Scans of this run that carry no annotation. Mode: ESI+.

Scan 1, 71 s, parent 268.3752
DOMINANT (25-100%): 222.918,238.858,248.913,251.043,247.979,223.911,250.105,256.960
INTERMEDIATE (5-25%): 249.934,236.027

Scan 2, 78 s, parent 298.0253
DOMINANT (25-100%): 136.011
INTERMEDIATE (5-25%): 279.090,164.004,281.104,186.927,236.953,279.985,278.176,185.955,277.939

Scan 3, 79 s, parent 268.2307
DOMINANT (25-100%): 222.935,223.956,237.868,238.885,248.988,248.042,250.042
INTERMEDIATE (5-25%): 251.145,239.935,250.873

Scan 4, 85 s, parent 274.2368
DOMINANT (25-100%): 242.007
INTERMEDIATE (5-25%): 256.004,242.995,144.030
MINOR (0-5%): 240.967,256.931,110.116,254.958

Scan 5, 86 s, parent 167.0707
DOMINANT (25-100%): 125.005,149.084
INTERMEDIATE (5-25%): 132.971,121.990,121.059,149.867,128.837,136.985,119.053,122.958

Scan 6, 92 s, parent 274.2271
DOMINANT (25-100%): 241.985
INTERMEDIATE (5-25%): 243.002,255.995
MINOR (0-5%): 144.037,256.989,254.989,232.076,256.221

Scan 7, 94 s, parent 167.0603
DOMINANT (25-100%): 124.964,123.114,121.053
INTERMEDIATE (5-25%): 157.114,137.042
MINOR (0-5%): 132.938

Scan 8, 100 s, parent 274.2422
DOMINANT (25-100%): 242.002
INTERMEDIATE (5-25%): 242.974,255.989
MINOR (0-5%): 256.974,196.022

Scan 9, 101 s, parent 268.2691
DOMINANT (25-100%): 249.045,231.180,205.935,139.001,248.007,249.949,108.986,142.022,238.818
INTERMEDIATE (5-25%): 135.957

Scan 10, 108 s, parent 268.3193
DOMINANT (25-100%): 249.123,250.011,247.958,231.060,140.147,191.843,194.034,211.022,226.904,204.994

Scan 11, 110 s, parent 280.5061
DOMINANT (25-100%): 261.034,136.964,263.925,262.869,260.812,112.069,261.845,122.940,259.951,245.014

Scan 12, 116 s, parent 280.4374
DOMINANT (25-100%): 180.057,137.049,263.141,251.806,100.067,261.968,165.971
INTERMEDIATE (5-25%): 261.023,219.953,262.930

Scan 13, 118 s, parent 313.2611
DOMINANT (25-100%): 237.154,269.970,109.069,257.139,181.997,137.075,219.066,294.183,107.006,135.040

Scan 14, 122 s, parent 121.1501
DOMINANT (25-100%): 100.381

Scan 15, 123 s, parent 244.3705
DOMINANT (25-100%): 226.021,120.069,224.035,224.947
INTERMEDIATE (5-25%): 226.989,217.048,199.902,172.991,228.068,197.976

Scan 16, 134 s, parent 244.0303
DOMINANT (25-100%): 226.003,224.002
INTERMEDIATE (5-25%): 130.105,206.232,219.792,181.840,211.019,215.113,235.959,216.022

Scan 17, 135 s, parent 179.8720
DOMINANT (25-100%): 121.011,159.914,138.105,163.017
INTERMEDIATE (5-25%): 162.797,160.871,158.927
MINOR (0-5%): 161.897,147.959,165.897

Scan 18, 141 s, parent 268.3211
DOMINANT (25-100%): 249.095,248.024,233.000,250.995,109.897
INTERMEDIATE (5-25%): 161.013,155.116,250.051,238.902,207.030

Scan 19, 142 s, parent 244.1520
DOMINANT (25-100%): 223.977,225.979,215.109,241.876,227.866,155.866,219.865,140.903,103.133,215.916

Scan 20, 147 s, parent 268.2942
DOMINANT (25-100%): 250.896,250.011,248.075,249.004,231.110,251.070,189.027,204.960,238.960,226.958

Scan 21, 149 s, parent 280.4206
DOMINANT (25-100%): 255.843,256.942,263.094,137.040
INTERMEDIATE (5-25%): 263.285,231.885,234.948,109.921,245.127,246.960

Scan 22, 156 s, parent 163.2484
DOMINANT (25-100%): 145.986,117.003,118.044
INTERMEDIATE (5-25%): 144.965,143.934,134.022,106.001,117.115,107.022,132.897

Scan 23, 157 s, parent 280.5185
DOMINANT (25-100%): 263.078,261.941,255.818,233.236,136.977,261.059,245.091,238.998,243.007,137.991

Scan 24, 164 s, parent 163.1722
DOMINANT (25-100%): 145.967,116.972
INTERMEDIATE (5-25%): 118.023,142.912,106.060,143.933,144.935,145.099
MINOR (0-5%): 120.049,133.052

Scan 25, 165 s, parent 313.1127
DOMINANT (25-100%): 237.163,109.053,294.068,137.051,150.027,295.154,239.166,238.112,135.099,219.055

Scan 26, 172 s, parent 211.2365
DOMINANT (25-100%): 191.031,182.891,169.120
INTERMEDIATE (5-25%): 123.076,192.971,153.053,191.835,192.091,154.991,149.052

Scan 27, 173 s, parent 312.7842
DOMINANT (25-100%): 137.001,292.995,237.185,295.015,294.241,109.083,218.999,176.984,293.975,257.089

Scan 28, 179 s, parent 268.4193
DOMINANT (25-100%): 249.074,135.977,232.095,179.179,251.100,237.092,196.862,248.068,233.229,221.976

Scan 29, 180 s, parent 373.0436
DOMINANT (25-100%): 327.126,345.108,355.104,225.071,253.079,265.098
INTERMEDIATE (5-25%): 246.005,346.143,328.123,228.068

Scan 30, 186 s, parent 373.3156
DOMINANT (25-100%): 327.140,355.107,345.099,265.095
INTERMEDIATE (5-25%): 346.144,328.105,356.064,246.056,228.060,225.126

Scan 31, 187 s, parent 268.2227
DOMINANT (25-100%): 248.038,248.925,253.978,178.981,121.022,222.877,250.909,196.960
INTERMEDIATE (5-25%): 209.022,233.153

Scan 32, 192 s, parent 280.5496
DOMINANT (25-100%): 263.093,137.051,261.986,234.880,249.012,235.955,261.073,274.772,147.028,125.061

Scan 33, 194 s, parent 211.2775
DOMINANT (25-100%): 151.015,168.029
INTERMEDIATE (5-25%): 190.990,193.127,152.112,193.942
MINOR (0-5%): 119.009,181.039,108.957,175.116

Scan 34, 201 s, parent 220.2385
DOMINANT (25-100%): 201.951,174.023,174.937,197.960,200.001
INTERMEDIATE (5-25%): 163.057,109.115,185.209,128.013,177.147

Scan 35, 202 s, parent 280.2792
DOMINANT (25-100%): 261.067,137.024,261.899,263.040,107.024,233.040,112.090,218.987,235.862,159.981

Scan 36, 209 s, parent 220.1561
DOMINANT (25-100%): 202.042,200.023,165.116,173.908,190.972,163.959,173.087,200.963,172.117

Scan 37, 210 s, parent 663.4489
DOMINANT (25-100%): 607.286,551.270,552.255
INTERMEDIATE (5-25%): 608.285,495.226,496.194
MINOR (0-5%): 607.534,627.957,607.773,632.807

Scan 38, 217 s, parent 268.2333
DOMINANT (25-100%): 248.081,248.992,234.079,238.993,250.978,235.960,249.958,220.002,250.120,136.099

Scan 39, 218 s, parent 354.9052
DOMINANT (25-100%): 327.132,295.128
INTERMEDIATE (5-25%): 328.084,309.120,254.060,267.076
MINOR (0-5%): 336.050,335.004,253.044,265.078

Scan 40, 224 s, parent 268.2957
DOMINANT (25-100%): 249.010,250.019,248.033,162.914,251.027,204.964,233.999,220.936,233.113
INTERMEDIATE (5-25%): 207.015

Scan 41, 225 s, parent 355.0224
DOMINANT (25-100%): 327.087,335.036,295.049,337.016
INTERMEDIATE (5-25%): 337.899,267.101,328.109,310.020,277.001,283.030

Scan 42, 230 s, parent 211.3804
DOMINANT (25-100%): 190.969,169.985,181.098,191.938,127.116,193.060,183.054,166.026,155.092,136.022

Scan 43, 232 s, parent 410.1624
DOMINANT (25-100%): 392.082,344.060,356.056,374.021,283.125,260.986
INTERMEDIATE (5-25%): 242.038,393.036,312.064,381.942

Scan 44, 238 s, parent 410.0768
DOMINANT (25-100%): 283.130,392.063,344.063,189.995,391.008,356.105,392.990,390.032,261.025,242.113

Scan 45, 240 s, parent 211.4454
DOMINANT (25-100%): 191.924,183.033,193.062,181.971,166.036,191.145
INTERMEDIATE (5-25%): 145.991,136.132,193.951,154.107

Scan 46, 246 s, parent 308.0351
DOMINANT (25-100%): 176.955,238.877,157.061,131.085,193.022
INTERMEDIATE (5-25%): 289.991,230.962,266.068,115.007,114.058

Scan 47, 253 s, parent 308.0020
DOMINANT (25-100%): 288.988,192.961,290.092,291.020,231.003,249.037
INTERMEDIATE (5-25%): 238.891,263.057,266.067,273.031

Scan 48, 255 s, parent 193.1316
DOMINANT (25-100%): 164.998
INTERMEDIATE (5-25%): 175.131,176.083,121.994,147.037,105.017,176.897,149.077,150.948,133.029

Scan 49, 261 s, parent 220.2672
DOMINANT (25-100%): 192.151,191.955,174.991,201.022,173.928,107.928
INTERMEDIATE (5-25%): 158.958,151.053

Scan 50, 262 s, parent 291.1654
DOMINANT (25-100%): 273.006,213.014
INTERMEDIATE (5-25%): 273.958,194.955,255.065,231.131,245.006,227.062,122.987,192.969

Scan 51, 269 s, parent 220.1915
DOMINANT (25-100%): 200.919,190.011,200.029,189.026,203.147,208.053,183.084,176.118,172.959,191.047

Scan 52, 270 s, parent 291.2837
DOMINANT (25-100%): 273.015,272.014,262.995,234.886,254.949,231.008,261.999
INTERMEDIATE (5-25%): 245.982,273.149,194.955

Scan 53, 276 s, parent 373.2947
DOMINANT (25-100%): 253.064,355.097,345.115,225.105
INTERMEDIATE (5-25%): 254.056,356.125,218.092,228.041,226.090,179.104

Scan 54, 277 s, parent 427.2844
DOMINANT (25-100%): 291.036,259.004
INTERMEDIATE (5-25%): 409.014,292.041,273.060,192.964,194.917,409.994,276.987
MINOR (0-5%): 260.005

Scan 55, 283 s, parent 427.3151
DOMINANT (25-100%): 408.961,278.980,291.010,409.974,381.012,258.980
INTERMEDIATE (5-25%): 291.955,260.954,390.996,131.078

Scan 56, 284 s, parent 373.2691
DOMINANT (25-100%): 355.078,253.101,345.139,225.066
INTERMEDIATE (5-25%): 325.032,356.006,343.018,228.062,218.949,327.115

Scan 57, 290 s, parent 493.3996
DOMINANT (25-100%): 313.024,331.041
INTERMEDIATE (5-25%): 449.093,433.076,314.054,269.019,475.107,332.009,474.135,450.156

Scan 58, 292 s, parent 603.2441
DOMINANT (25-100%): 312.945,583.995,313.957,587.020
INTERMEDIATE (5-25%): 586.059,585.077,558.050,566.921,568.109,565.899

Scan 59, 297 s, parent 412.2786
DOMINANT (25-100%): 291.026
INTERMEDIATE (5-25%): 292.020,192.986,243.990
MINOR (0-5%): 194.888,322.999,273.035,123.050,293.016,324.029

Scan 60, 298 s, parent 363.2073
DOMINANT (25-100%): 345.054,246.950,346.061
INTERMEDIATE (5-25%): 150.942,247.927,315.006,148.973
MINOR (0-5%): 167.018,303.001,316.079

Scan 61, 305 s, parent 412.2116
DOMINANT (25-100%): 291.021
INTERMEDIATE (5-25%): 283.113,394.105,393.085,291.987,190.004,364.988,272.974,395.045,392.060

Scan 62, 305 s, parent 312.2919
DOMINANT (25-100%): 292.004,169.980,168.993,176.954,142.098,141.062,144.999,160.060,123.022
INTERMEDIATE (5-25%): 124.013

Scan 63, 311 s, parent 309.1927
DOMINANT (25-100%): 168.985,291.026,123.016,141.095,159.037,150.993
INTERMEDIATE (5-25%): 292.004,170.008,273.021,263.014

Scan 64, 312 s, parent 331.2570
DOMINANT (25-100%): 232.926,313.005
INTERMEDIATE (5-25%): 190.979,288.987,313.963,286.902
MINOR (0-5%): 233.887,314.177,287.982,163.901

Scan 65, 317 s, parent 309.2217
DOMINANT (25-100%): 291.018,168.960,159.046,141.042,123.012,150.979
INTERMEDIATE (5-25%): 273.045,292.049,289.060
MINOR (0-5%): 274.025

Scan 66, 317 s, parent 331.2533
DOMINANT (25-100%): 232.947,312.995
INTERMEDIATE (5-25%): 287.033,233.977,284.982,190.932,313.159,289.014,314.012
MINOR (0-5%): 287.987

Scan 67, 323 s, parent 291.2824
DOMINANT (25-100%): 273.007,231.032,212.994
INTERMEDIATE (5-25%): 194.948,192.963,204.968,245.010,254.994,123.067,227.068

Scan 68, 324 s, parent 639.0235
DOMINANT (25-100%): 331.015
INTERMEDIATE (5-25%): 331.996,461.099,621.099,503.068,622.079,619.074,625.080,620.103
MINOR (0-5%): 443.116

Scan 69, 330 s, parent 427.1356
DOMINANT (25-100%): 313.005,259.004,278.961,409.000,390.988,260.971,380.968,232.951
INTERMEDIATE (5-25%): 291.048,314.031

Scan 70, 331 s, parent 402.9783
DOMINANT (25-100%): 291.009
INTERMEDIATE (5-25%): 291.999,235.019,194.985
MINOR (0-5%): 192.990,272.963,384.024,235.927,290.343,123.005

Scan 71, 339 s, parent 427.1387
DOMINANT (25-100%): 411.063,313.008
INTERMEDIATE (5-25%): 314.058,194.942,167.003
MINOR (0-5%): 291.018,315.024,273.038,278.893,410.305

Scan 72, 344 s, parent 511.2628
DOMINANT (25-100%): 436.001,220.940,291.038
INTERMEDIATE (5-25%): 437.041,292.031,145.954,492.062
MINOR (0-5%): 407.999,493.114,221.946

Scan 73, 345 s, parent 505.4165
DOMINANT (25-100%): 295.088,488.082,215.991,323.071
INTERMEDIATE (5-25%): 267.080,487.125,486.115,489.151,296.052,197.954

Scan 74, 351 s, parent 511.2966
DOMINANT (25-100%): 436.016,436.982
INTERMEDIATE (5-25%): 291.020,220.934
MINOR (0-5%): 407.986,437.974,292.022,492.998,356.094

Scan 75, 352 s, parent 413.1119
DOMINANT (25-100%): 244.956
INTERMEDIATE (5-25%): 169.019,291.011,123.073,246.007,394.890
MINOR (0-5%): 367.017,124.021,192.945,314.960

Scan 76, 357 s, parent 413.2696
DOMINANT (25-100%): 245.011,168.965
INTERMEDIATE (5-25%): 291.023,245.989,123.067,395.066,367.025
MINOR (0-5%): 216.996,292.065,124.048

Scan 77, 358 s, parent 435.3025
DOMINANT (25-100%): 319.008,389.034,312.990
INTERMEDIATE (5-25%): 301.021,408.113,372.984,418.083,389.987,313.996,417.111

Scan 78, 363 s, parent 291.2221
DOMINANT (25-100%): 273.010
INTERMEDIATE (5-25%): 245.029,213.004,274.105,230.993,193.033,100.055,214.942,122.948
MINOR (0-5%): 188.912

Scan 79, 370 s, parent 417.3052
DOMINANT (25-100%): 249.011
INTERMEDIATE (5-25%): 250.033,231.050,399.017
MINOR (0-5%): 179.004,207.017,232.038,193.023,139.000,399.972

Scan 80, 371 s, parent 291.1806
DOMINANT (25-100%): 273.052,270.997
INTERMEDIATE (5-25%): 242.967,194.956,206.892,213.057,192.961,274.055,245.049,123.090

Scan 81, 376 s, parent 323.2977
DOMINANT (25-100%): 168.998,155.029,123.045,291.012
INTERMEDIATE (5-25%): 305.022,173.054,273.008,291.988,220.969,169.997

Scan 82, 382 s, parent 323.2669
DOMINANT (25-100%): 168.980,155.030,123.019,291.019,305.019
INTERMEDIATE (5-25%): 273.001,173.072,249.092,263.056,170.014

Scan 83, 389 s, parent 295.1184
DOMINANT (25-100%): 277.056,121.013,188.941
INTERMEDIATE (5-25%): 178.967,180.991,278.041,275.021,276.141,256.973,250.081

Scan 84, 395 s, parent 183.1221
DOMINANT (25-100%): 123.070
INTERMEDIATE (5-25%): 165.030,163.028
MINOR (0-5%): 152.959,145.147,124.112,119.091,164.052,121.084,125.045

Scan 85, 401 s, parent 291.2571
DOMINANT (25-100%): 273.023,192.951,194.955,123.051
INTERMEDIATE (5-25%): 213.022,166.988,168.945,231.014,255.026,204.913

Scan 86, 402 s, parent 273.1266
DOMINANT (25-100%): 192.946,204.956,245.013,255.021,227.032
INTERMEDIATE (5-25%): 246.020,178.984,189.005,105.144,229.045

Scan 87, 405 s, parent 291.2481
DOMINANT (25-100%): 273.001,192.970,123.063,194.960
INTERMEDIATE (5-25%): 166.969,213.011,169.050,220.972,230.995,204.970

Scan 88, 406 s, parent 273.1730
DOMINANT (25-100%): 193.006,204.961,245.005,254.987
INTERMEDIATE (5-25%): 227.057,178.987,202.989,176.982,192.072,256.068

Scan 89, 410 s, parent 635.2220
DOMINANT (25-100%): 535.952,437.909,536.966,616.959
INTERMEDIATE (5-25%): 591.069,438.900,616.106,618.037,619.116,347.017

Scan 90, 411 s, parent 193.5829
DOMINANT (25-100%): 175.016,135.080,147.022

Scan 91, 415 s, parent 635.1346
DOMINANT (25-100%): 535.951,437.926,536.992
INTERMEDIATE (5-25%): 617.047,619.149,591.022,329.053,438.950,617.960,615.178

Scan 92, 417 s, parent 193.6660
DOMINANT (25-100%): 166.907,123.001

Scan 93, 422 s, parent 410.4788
DOMINANT (25-100%): 283.117,189.995,162.029,284.120
INTERMEDIATE (5-25%): 289.002,190.998,134.047,163.059
MINOR (0-5%): 135.077,289.852

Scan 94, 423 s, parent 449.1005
DOMINANT (25-100%): 322.106,189.991,162.052,323.078
INTERMEDIATE (5-25%): 288.956,134.008,430.127,289.998,191.013,289.186

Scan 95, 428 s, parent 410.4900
DOMINANT (25-100%): 283.113,190.008,289.023,162.051
INTERMEDIATE (5-25%): 284.097,191.004,163.091,392.132,134.091
MINOR (0-5%): 288.342

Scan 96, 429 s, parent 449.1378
DOMINANT (25-100%): 431.108,322.106,190.007,432.105,429.108,289.012,430.079,162.015
INTERMEDIATE (5-25%): 323.108,288.808

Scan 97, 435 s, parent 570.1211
DOMINANT (25-100%): 364.178,382.151,354.136,510.144,552.107,255.027,553.103,265.050,551.043,355.128

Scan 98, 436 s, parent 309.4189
DOMINANT (25-100%): 291.123,273.103,292.094
INTERMEDIATE (5-25%): 159.010,141.121,275.117,290.058,293.131,247.996,208.000

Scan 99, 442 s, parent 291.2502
DOMINANT (25-100%): 273.042,192.954,194.943,123.035
INTERMEDIATE (5-25%): 212.969,230.997,271.023,204.975,166.950,150.988

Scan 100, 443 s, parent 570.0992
DOMINANT (25-100%): 552.047,553.075,551.154,364.195,382.097,354.139,554.095,510.054,403.095,523.010

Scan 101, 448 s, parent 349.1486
DOMINANT (25-100%): 302.980,330.987,320.999,278.988,249.001,303.956
INTERMEDIATE (5-25%): 322.069,331.958,279.993,292.997

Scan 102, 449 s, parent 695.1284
DOMINANT (25-100%): 347.969,346.990,676.981
INTERMEDIATE (5-25%): 348.976,677.962,675.029,675.973,318.947
MINOR (0-5%): 678.973,646.971

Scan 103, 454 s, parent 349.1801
DOMINANT (25-100%): 302.976,320.979,278.923,330.956,248.970
INTERMEDIATE (5-25%): 303.967,321.977,280.032,292.950,274.962

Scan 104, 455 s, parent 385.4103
DOMINANT (25-100%): 367.186,368.181
INTERMEDIATE (5-25%): 349.164,339.187,337.179,231.116,321.182,350.165,340.139,267.151

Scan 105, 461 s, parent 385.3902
DOMINANT (25-100%): 367.153,218.049,217.050
INTERMEDIATE (5-25%): 368.168,339.168,349.150,366.135,337.188,231.071,215.080

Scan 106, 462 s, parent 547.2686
DOMINANT (25-100%): 385.155,434.995
INTERMEDIATE (5-25%): 529.146,386.170,367.158,527.974,295.203,530.062,331.046,528.232

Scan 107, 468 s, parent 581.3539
DOMINANT (25-100%): 291.111,563.134
INTERMEDIATE (5-25%): 292.095,413.163,395.156,564.107,545.208,273.023,377.137,313.146

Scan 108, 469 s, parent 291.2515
DOMINANT (25-100%): 273.111
INTERMEDIATE (5-25%): 192.966,123.024,255.069,194.950,274.034,171.033,227.129,145.085,213.029

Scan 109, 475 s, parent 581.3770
DOMINANT (25-100%): 563.102,413.131,291.161,564.047,395.109,545.121
INTERMEDIATE (5-25%): 546.101,414.151,562.155,377.121

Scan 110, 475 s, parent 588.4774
DOMINANT (25-100%): 354.172,467.247,255.098
INTERMEDIATE (5-25%): 241.053,240.811,468.241,355.300,571.070,570.164
MINOR (0-5%): 569.223

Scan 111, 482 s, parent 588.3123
DOMINANT (25-100%): 467.290,354.203,569.121,570.115,571.045,543.169,255.072
INTERMEDIATE (5-25%): 240.955,331.091,525.192

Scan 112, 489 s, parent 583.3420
DOMINANT (25-100%): 293.143,565.152
INTERMEDIATE (5-25%): 541.186,291.113,567.160,294.130,397.276,415.225,547.178,566.192

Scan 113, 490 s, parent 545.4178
DOMINANT (25-100%): 387.073,363.062
INTERMEDIATE (5-25%): 388.084,527.105,273.035,386.681,528.142,369.022,194.958,255.023

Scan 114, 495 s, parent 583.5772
DOMINANT (25-100%): 293.123,565.202,547.231
INTERMEDIATE (5-25%): 291.022,415.230,397.244,294.152,567.159,566.251,541.242

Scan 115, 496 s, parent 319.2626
DOMINANT (25-100%): 301.048,283.052,256.216,230.939
INTERMEDIATE (5-25%): 302.061,257.163,267.000,284.025,187.063,249.013

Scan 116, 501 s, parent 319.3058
DOMINANT (25-100%): 301.059,194.943,283.045,166.992
INTERMEDIATE (5-25%): 205.008,265.104,151.073,133.029,256.188,302.103

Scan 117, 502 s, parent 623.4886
DOMINANT (25-100%): 605.180,315.089,606.201,313.059,579.211,607.174
INTERMEDIATE (5-25%): 604.153,333.197,349.131,332.132

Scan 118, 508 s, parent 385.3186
DOMINANT (25-100%): 367.159,349.164
INTERMEDIATE (5-25%): 233.029,368.172,215.096,321.168,339.265,337.141,232.069,213.086

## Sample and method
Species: Fungi
Acquired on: amaZon X
Preparation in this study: Crude extracts of fungal strains in pure culture analysed by UPLC-ESI-MS/MS on an amaZon X ion trap.
Material: crude extract of pure fungal culture
Setting: root endosphere isolate
Method: UPLC-ESI-MS/MS, amaZon X
Dataset: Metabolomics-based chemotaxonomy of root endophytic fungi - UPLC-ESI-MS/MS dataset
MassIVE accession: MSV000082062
